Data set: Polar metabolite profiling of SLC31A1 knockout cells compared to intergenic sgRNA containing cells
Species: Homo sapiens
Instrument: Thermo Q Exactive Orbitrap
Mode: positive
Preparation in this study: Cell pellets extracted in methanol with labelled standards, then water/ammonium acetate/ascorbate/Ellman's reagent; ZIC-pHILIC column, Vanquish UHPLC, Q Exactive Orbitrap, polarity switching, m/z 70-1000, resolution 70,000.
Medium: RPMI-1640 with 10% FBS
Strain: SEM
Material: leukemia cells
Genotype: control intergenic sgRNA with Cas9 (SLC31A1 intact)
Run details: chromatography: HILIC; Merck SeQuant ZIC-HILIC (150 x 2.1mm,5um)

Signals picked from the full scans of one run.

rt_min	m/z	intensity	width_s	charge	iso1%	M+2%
7.33	155.010	4.4e5	8	-	-	-
7.33	116.061	3.2e5	12	-	-	-
7.33	74.096	3.2e5	61	-	-	-
7.33	331.063	3.0e5	10	-	-	-
7.33	209.044	2.3e5	9	-	-	-
7.33	323.144	2.3e5	10	-	-	-
7.35	244.093	3.5e5	14	-	-	-
7.35	406.133	2.2e5	17	-	-	-
7.37	122.089	5.5e5	8	-	-	-
7.37	327.158	5.1e5	16	-	-	-
7.37	122.048	3.4e5	10	-	-	-
7.37	257.149	2.8e5	37	-	-	-
7.37	778.513	2.5e5	13	-	-	-
7.39	157.097	1.4e6	15	1	21	-
7.39	121.087	6.6e5	10	-	-	-
7.39	163.111	3.9e5	15	-	-	-
7.39	161.056	3.0e5	12	-	-	-
7.39	201.059	2.2e5	9	-	-	-
7.41	117.068	1.6e6	13	-	-	-
7.41	184.067	1.1e6	13	-	-	-
7.41	130.159	5.4e5	152	-	-	-
7.41	124.089	5.1e5	10	-	-	-
7.41	184.049	4.6e5	12	-	-	-
7.41	294.132	3.0e5	9	-	-	-
7.41	219.019	2.9e5	13	-	-	-
7.41	250.051	2.5e5	40	-	-	-
7.43	241.154	1.1e6	16	1	20	-
7.43	174.053	3.1e5	8	-	-	-
7.43	74.072	2.8e5	10	-	-	-
7.43	237.196	2.5e5	17	-	-	-
7.43	305.098	2.2e5	9	-	-	-
7.43	194.048	2.1e5	9	-	-	-
7.45	120.044	2.1e6	13	-	-	-
7.45	288.119	2.0e6	9	1	11	-
7.45	129.066	2.0e6	10	-	-	-
7.45	161.071	7.8e5	10	-	-	-
7.45	148.039	3.5e5	10	-	-	-
7.46	123.040	4.3e5	23	-	-	-
7.46	230.140	2.2e5	17	-	-	-
7.48	158.092	9.6e5	18	-	-	-
7.48	184.074	2.9e5	13	-	-	-
7.50	215.055	2.2e5	14	-	-	-
7.52	211.071	9.2e5	24	-	-	-
7.52	146.165	3.2e5	24	-	-	-
7.52	248.089	2.3e5	13	-	-	-
7.52	295.057	2.3e5	26	-	-	-
7.52	99.055	2.2e5	41	-	-	-
7.54	202.082	6.9e5	10	-	-	-
7.54	189.123	4.9e5	12	-	-	-
7.54	172.108	3.4e5	20	-	-	-
7.54	270.116	3.0e5	16	-	-	-
7.54	275.095	2.3e5	20	-	-	-
7.56	266.087	1.3e6	16	-	-	-
7.56	203.055	1.2e6	14	-	-	-
7.56	196.072	4.1e5	12	-	-	-
7.56	237.109	2.9e5	12	-	-	-
7.56	381.136	2.4e5	9	-	-	-
7.56	136.061	2.2e5	9	-	-	-
7.58	186.087	2.2e6	15	1	11	-
7.58	148.060	1.6e6	13	-	-	-
7.58	171.149	1.3e6	253	1	13	-
7.58	95.024	9.1e5	9	-	-	-
7.58	271.042	4.5e5	9	-	-	-
7.58	261.072	3.8e5	10	-	-	-
7.58	168.138	2.1e5	25	-	-	-
7.60	269.113	1.9e6	28	-	-	-
7.60	147.044	9.1e5	13	-	-	-
7.60	249.060	5.1e5	10	-	-	-
7.60	212.085	3.9e5	35	-	-	-
7.60	118.065	2.9e5	20	-	-	-
7.62	123.044	1.4e6	13	1	10	-
7.62	188.101	1.3e6	11	-	-	-
7.62	230.186	1.2e6	16	1	14	-
7.62	119.049	8.4e5	11	-	-	-
7.62	142.096	5.3e5	9	-	-	-
7.62	160.097	3.8e5	22	-	-	-
7.62	663.452	2.8e5	25	-	-	-
7.64	127.076	1.8e6	11	-	-	-
7.64	156.074	1.5e6	13	-	-	-
7.64	194.056	1.0e6	15	-	-	-
7.64	151.050	9.4e5	13	-	-	-
7.64	359.108	7.8e5	16	-	-	-
7.64	144.096	5.9e5	9	-	-	-
7.64	227.055	5.2e5	15	-	-	-
7.64	217.118	3.9e5	30	-	-	-
7.64	129.092	3.2e5	8	-	-	-
7.64	228.050	2.4e5	5	-	-	-
7.66	173.081	5.2e5	16	-	-	-
7.66	344.133	2.8e5	16	-	-	-
7.68	341.097	5.5e5	15	-	-	-
7.68	263.087	3.8e5	21	-	-	-
7.68	229.155	2.8e5	10	-	-	-
7.68	365.206	2.3e5	25	-	-	-
7.69	128.071	2.2e6	11	-	-	-
7.69	189.078	1.1e6	7	-	-	-
7.69	276.998	2.8e5	9	-	-	-
7.69	237.076	2.2e5	7	-	-	-
7.71	238.073	8.9e5	14	-	-	-
7.71	163.006	7.8e5	10	-	-	-
7.71	197.092	7.4e5	14	-	-	-
7.71	255.016	3.0e5	10	-	-	-
7.71	165.051	2.9e5	11	-	-	-
7.71	170.081	2.9e5	22	-	-	-
7.73	254.033	6.6e5	8	-	-	-
7.73	189.017	5.2e5	14	-	-	-
7.73	243.028	5.1e5	13	-	-	-
7.73	218.079	3.6e5	11	-	-	-
7.73	209.011	3.3e5	10	-	-	-
7.73	258.988	3.2e5	10	-	-	-
7.73	303.099	3.0e5	10	-	-	-
7.75	209.092	7.8e5	13	-	-	-
7.75	305.086	5.2e5	30	-	-	-
7.75	207.076	2.5e5	21	-	-	-
7.77	190.084	1.1e6	14	-	-	-
7.77	347.097	3.5e5	17	-	-	-
7.77	172.073	3.3e5	11	-	-	-
7.77	142.074	2.6e5	10	-	-	-
7.77	400.174	2.5e5	13	-	-	-
7.79	124.063	1.4e6	13	-	-	-
7.79	248.113	1.2e6	40	-	-	-
7.79	329.134	4.1e5	18	-	-	-
7.79	400.243	3.3e5	37	-	-	-
7.79	267.064	3.3e5	8	-	-	-
7.81	299.123	2.7e5	37	-	-	-
7.81	317.097	2.6e5	28	-	-	-
7.81	148.097	2.3e5	6	-	-	-
7.83	212.085	5.1e5	25	-	-	-
7.83	415.134	4.8e5	33	-	-	-
7.83	217.091	3.2e5	39	-	-	-
7.83	187.043	2.8e5	28	-	-	-
7.83	118.050	2.2e5	15	-	-	-
7.85	174.040	1.3e6	24	-	-	-
7.85	340.102	2.2e5	17	-	-	-
7.85	297.071	2.2e5	10	-	-	-
7.85	354.102	2.2e5	15	-	-	-
7.85	316.113	2.1e5	14	-	-	-
7.87	276.071	2.2e6	15	-	-	-
7.87	208.045	1.7e6	33	-	-	-
7.87	284.076	9.3e5	70	-	-	-
7.87	413.139	4.4e5	13	-	-	-
7.87	142.134	3.8e5	51	-	-	-
7.87	308.133	3.2e5	55	-	-	-
7.87	237.108	3.2e5	24	-	-	-
7.87	305.106	2.6e5	15	-	-	-
7.87	323.144	2.3e5	7	-	-	-
7.87	261.059	2.2e5	34	-	-	-
7.87	104.034	2.1e5	14	-	-	-
7.89	190.035	1.1e6	28	-	-	-
7.89	137.071	6.8e5	33	-	-	-
7.89	316.064	5.2e5	15	-	-	-
7.89	276.118	4.8e5	17	-	-	-
7.89	227.066	4.4e5	28	-	-	-
7.89	384.091	3.1e5	16	-	-	-
7.89	215.094	2.8e5	48	-	-	-
7.89	254.112	2.8e5	24	-	-	-
7.89	285.071	2.6e5	24	-	-	-
7.89	168.069	2.4e5	14	-	-	-
7.89	304.113	2.3e5	14	-	-	-
7.89	353.097	2.2e5	9	-	-	-
7.91	177.087	1.5e6	14	-	-	-
7.91	147.029	8.6e5	29	-	-	-
7.91	212.106	5.1e5	45	-	-	-
7.91	110.024	5.1e5	21	-	-	-
7.91	236.014	5.0e5	26	-	-	-
7.91	317.134	3.7e5	44	-	-	-
7.91	162.040	3.6e5	28	-	-	-
7.91	226.050	3.3e5	8	-	-	-
7.91	160.133	3.1e5	10	-	-	-
7.91	355.113	2.9e5	40	-	-	-
7.91	242.102	2.7e5	13	-	-	-
7.91	416.118	2.4e5	24	-	-	-
7.91	303.090	2.3e5	17	-	-	-
7.91	212.176	2.3e5	24	-	-	-
7.91	327.069	2.2e5	5	-	-	-
7.91	212.109	2.1e5	10	-	-	-
7.92	148.060	1.9e6	15	-	-	-
7.92	260.076	1.7e6	29	1	13	-
7.92	216.048	1.5e6	10	-	-	-
7.92	318.080	1.3e6	16	-	-	-
7.92	269.076	6.8e5	36	-	-	-
7.92	403.084	5.3e5	22	-	-	-
7.92	200.067	3.7e5	11	-	-	-
7.92	302.134	3.3e5	29	-	-	-
7.92	272.113	2.8e5	14	-	-	-
7.92	158.154	2.8e5	41	-	-	-
7.92	268.093	2.6e5	13	-	-	-
7.92	335.144	2.4e5	51	-	-	-
7.94	188.055	8.9e5	20	-	-	-
7.94	267.120	5.9e5	10	-	-	-
7.94	134.081	3.6e5	9	-	-	-
7.94	398.128	3.1e5	28	-	-	-
7.94	303.069	2.5e5	12	-	-	-
7.94	334.053	2.4e5	6	-	-	-
7.94	166.097	2.4e5	14	-	-	-
7.94	206.091	2.3e5	13	-	-	-
7.96	172.024	7.8e5	15	-	-	-
7.96	343.113	7.5e5	38	-	-	-
7.96	232.129	5.7e5	26	-	-	-
7.96	144.102	5.7e5	12	-	-	-
7.96	140.071	4.9e5	25	-	-	-
7.96	228.098	3.4e5	17	-	-	-
7.96	277.111	3.3e5	36	-	-	-
7.96	240.050	3.2e5	37	-	-	-
7.96	263.076	3.0e5	41	-	-	-
7.96	313.175	2.9e5	52	-	-	-
7.96	239.066	2.8e5	17	-	-	-
7.96	160.097	2.1e5	8	-	-	-
7.98	334.113	1.9e6	29	1	16	-
7.98	240.087	7.8e5	17	-	-	-
7.98	318.129	7.0e5	15	-	-	-
7.98	212.087	6.1e5	22	-	-	-
7.98	224.103	5.3e5	13	-	-	-
7.98	345.129	4.0e5	67	-	-	-
7.98	346.124	3.5e5	29	-	-	-
7.98	143.053	3.0e5	21	-	-	-
7.98	250.051	3.0e5	22	-	-	-
7.98	194.092	2.9e5	7	-	-	-
7.98	396.149	2.6e5	33	-	-	-
7.98	212.013	2.5e5	23	-	-	-
7.98	315.129	2.2e5	7	-	-	-
7.98	363.139	2.2e5	12	-	-	-
8.00	255.097	2.2e6	22	1	15	-
8.00	158.081	1.2e6	23	-	-	-
8.00	200.103	7.0e5	21	-	-	-
8.00	389.118	6.4e5	17	-	-	-
8.00	193.061	6.4e5	14	-	-	-
8.00	155.107	3.5e5	49	-	-	-
8.00	402.102	3.0e5	29	-	-	-
8.00	154.013	2.7e5	6	-	-	-
8.00	312.092	2.5e5	16	-	-	-
8.00	438.123	2.3e5	23	-	-	-
8.00	760.581	2.2e5	8	-	-	-
8.02	258.058	1.4e6	14	-	-	-
8.02	112.039	9.7e5	31	-	-	-
8.02	213.094	3.7e5	28	-	-	-
8.02	277.089	3.7e5	10	-	-	-
8.02	264.071	3.4e5	29	-	-	-
8.02	240.107	3.3e5	48	-	-	-
8.02	277.199	2.3e5	48	-	-	-
8.04	218.066	1.4e6	17	-	-	-
8.04	176.055	1.2e6	15	-	-	-
8.04	270.097	7.0e5	32	-	-	-
8.04	317.047	6.2e5	10	-	-	-
8.04	266.066	6.0e5	12	-	-	-
8.04	195.038	4.1e5	13	-	-	-
8.04	288.119	3.7e5	36	-	-	-
8.04	208.060	3.4e5	30	-	-	-
8.04	233.077	3.3e5	13	-	-	-
8.04	96.044	3.0e5	45	-	-	-
8.04	442.961	2.9e5	7	-	-	-
8.04	200.092	2.8e5	45	-	-	-
8.06	215.052	1.4e6	9	-	-	-
8.06	345.080	5.3e5	16	-	-	-
8.06	345.092	4.9e5	16	-	-	-
8.06	213.123	3.9e5	30	-	-	-
8.06	325.103	3.6e5	70	-	-	-
8.06	373.074	3.3e5	24	-	-	-
8.06	324.109	3.2e5	7	-	-	-
8.06	273.058	2.8e5	16	-	-	-
8.06	396.113	2.8e5	12	-	-	-
8.06	357.129	2.8e5	55	-	-	-
8.06	282.097	2.6e5	17	-	-	-
8.06	151.039	2.5e5	12	-	-	-
8.06	335.108	2.5e5	13	-	-	-
8.06	256.092	2.5e5	25	-	-	-
8.06	466.155	2.2e5	10	-	-	-
8.08	308.097	1.3e6	24	-	-	-
8.08	426.987	9.4e5	13	-	-	-
8.08	199.108	6.1e5	13	-	-	-
8.08	166.071	3.9e5	23	-	-	-
8.08	228.050	2.9e5	24	-	-	-
8.08	405.005	2.7e5	8	-	-	-
8.08	434.128	2.2e5	12	-	-	-
8.10	206.066	1.8e6	12	-	-	-
8.10	287.076	1.1e6	16	-	-	-
8.10	386.994	8.0e5	13	-	-	-
8.10	157.049	6.4e5	28	-	-	-
8.10	810.131	5.9e5	12	-	-	-
8.10	146.045	5.7e5	18	-	-	-
8.10	378.102	3.3e5	38	-	-	-
8.10	143.045	3.3e5	9	-	-	-
8.10	269.065	3.2e5	12	-	-	-
8.10	239.055	3.0e5	21	-	-	-
8.10	372.091	2.5e5	41	-	-	-
8.10	282.060	2.3e5	8	-	-	-
8.12	306.075	7.4e5	14	-	-	-
8.12	263.095	5.6e5	56	-	-	-
8.12	385.128	5.5e5	13	-	-	-
8.12	161.056	4.7e5	6	-	-	-
8.12	263.087	4.3e5	15	-	-	-
8.12	290.123	2.8e5	23	-	-	-
8.12	412.144	2.7e5	12	-	-	-
8.12	416.118	2.3e5	8	-	-	-
8.12	305.106	2.3e5	8	-	-	-
8.12	130.086	2.2e5	14	-	-	-
8.12	212.177	2.2e5	10	-	-	-
8.12	212.109	2.2e5	9	-	-	-
8.14	246.058	2.0e6	9	-	-	-
8.14	239.102	1.0e6	23	-	-	-
8.14	194.118	7.6e5	93	-	-	-
8.14	218.102	7.0e5	68	-	-	-
8.14	302.098	5.0e5	16	-	-	-
8.14	376.134	3.5e5	30	-	-	-
8.14	278.027	3.0e5	8	-	-	-
8.14	663.452	2.6e5	18	-	-	-
8.14	366.102	2.2e5	6	-	-	-
8.15	188.103	1.8e6	17	-	-	-
8.15	245.077	1.6e6	12	-	-	-
8.15	230.102	5.8e5	45	-	-	-
8.15	148.097	4.1e5	10	-	-	-
8.15	295.092	3.3e5	28	-	-	-
8.19	213.051	4.3e5	78	-	-	-
8.19	75.026	3.7e5	9	-	-	-
8.19	201.059	3.1e5	5	-	-	-
8.19	323.116	2.2e5	9	-	-	-
8.21	294.054	1.3e6	240	-	-	-
8.21	206.056	5.6e5	13	-	-	-
8.21	151.022	4.2e5	9	-	-	-
8.21	151.029	3.5e5	34	-	-	-
8.21	329.005	3.0e5	22	-	-	-
8.21	178.123	2.8e5	55	-	-	-
8.21	290.134	2.8e5	6	-	-	-
8.21	347.144	2.8e5	9	-	-	-
8.21	307.039	2.5e5	5	-	-	-
8.23	145.069	4.7e5	33	-	-	-
8.23	413.110	4.2e5	6	-	-	-
8.23	140.082	3.6e5	6	-	-	-
8.23	191.164	3.0e5	8	-	-	-
8.23	320.133	2.4e5	11	-	-	-
8.23	252.127	2.2e5	8	-	-	-
8.25	292.122	4.0e5	23	-	-	-
8.25	241.022	2.8e5	7	-	-	-
8.27	243.047	2.2e6	16	-	-	-
8.27	305.134	7.2e5	17	-	-	-
8.27	138.032	6.0e5	11	-	-	-
8.27	74.023	5.7e5	9	-	-	-
8.27	375.083	5.3e5	8	-	-	-
8.27	244.129	4.9e5	16	-	-	-
8.27	167.035	3.6e5	16	-	-	-
8.27	175.060	3.3e5	30	-	-	-
8.27	272.113	2.5e5	10	-	-	-
8.29	221.065	1.7e6	15	-	-	-
8.29	127.050	1.0e6	14	-	-	-
8.29	111.055	8.5e5	16	-	-	-
8.29	208.072	7.8e5	14	-	-	-
8.29	250.071	6.9e5	14	-	-	-
8.29	81.045	5.0e5	15	-	-	-
8.29	74.096	2.9e5	13	-	-	-
8.29	270.108	2.8e5	14	-	-	-
8.29	235.071	2.4e5	13	-	-	-
8.29	400.243	2.1e5	10	-	-	-
8.31	186.053	1.4e6	13	-	-	-
8.31	373.123	1.2e6	25	1	19	-
8.31	168.042	8.4e5	13	-	-	-
8.31	236.150	5.0e5	13	-	-	-
8.31	178.061	4.5e5	11	-	-	-
8.31	108.032	3.9e5	10	-	-	-
8.33	271.092	1.5e6	49	-	-	-
8.33	170.129	1.2e6	18	-	-	-
8.33	347.088	8.9e5	13	-	-	-
8.33	209.092	5.4e5	11	-	-	-
8.33	207.098	5.3e5	45	-	-	-
8.33	247.129	5.2e5	5	-	-	-
8.33	259.044	3.1e5	6	-	-	-
8.33	170.081	2.6e5	15	-	-	-
8.35	163.079	1.7e6	25	-	-	-
8.35	202.988	1.0e6	15	-	-	-
8.35	273.080	8.5e5	46	-	-	-
8.35	167.051	6.9e5	10	-	-	-
8.35	178.050	5.8e5	13	-	-	-
8.35	185.124	4.1e5	9	-	-	-
8.35	272.088	3.9e5	9	-	-	-
8.35	363.139	3.8e5	6	-	-	-
8.35	136.992	3.0e5	7	-	-	-
8.35	237.108	2.7e5	5	-	-	-
8.35	365.043	2.2e5	10	-	-	-
8.36	303.118	1.6e6	23	-	-	-
8.36	326.087	1.2e6	25	-	-	-
8.36	164.055	9.0e5	19	-	-	-
8.36	127.039	7.4e5	16	-	-	-
8.36	319.113	6.8e5	61	-	-	-
8.36	282.060	3.7e5	32	-	-	-
8.36	371.108	3.6e5	49	-	-	-
8.36	346.093	2.5e5	6	-	-	-
8.38	196.060	2.1e6	15	-	-	-
8.38	306.014	8.1e5	9	-	-	-
8.38	175.071	7.5e5	30	-	-	-
8.38	189.037	7.1e5	10	-	-	-
8.38	151.050	7.0e5	13	-	-	-
8.38	191.082	2.9e5	6	-	-	-
8.38	88.039	2.6e5	7	-	-	-
8.40	106.086	1.4e6	21	-	-	-
8.40	300.071	1.0e6	28	-	-	-
8.40	342.048	5.8e5	13	-	-	-
8.40	269.039	5.8e5	10	-	-	-
8.40	98.984	4.4e5	6	-	-	-
8.40	326.107	4.0e5	54	-	-	-
8.40	344.064	3.7e5	6	-	-	-
8.40	420.113	3.5e5	26	-	-	-
8.42	332.097	1.4e6	34	-	-	-
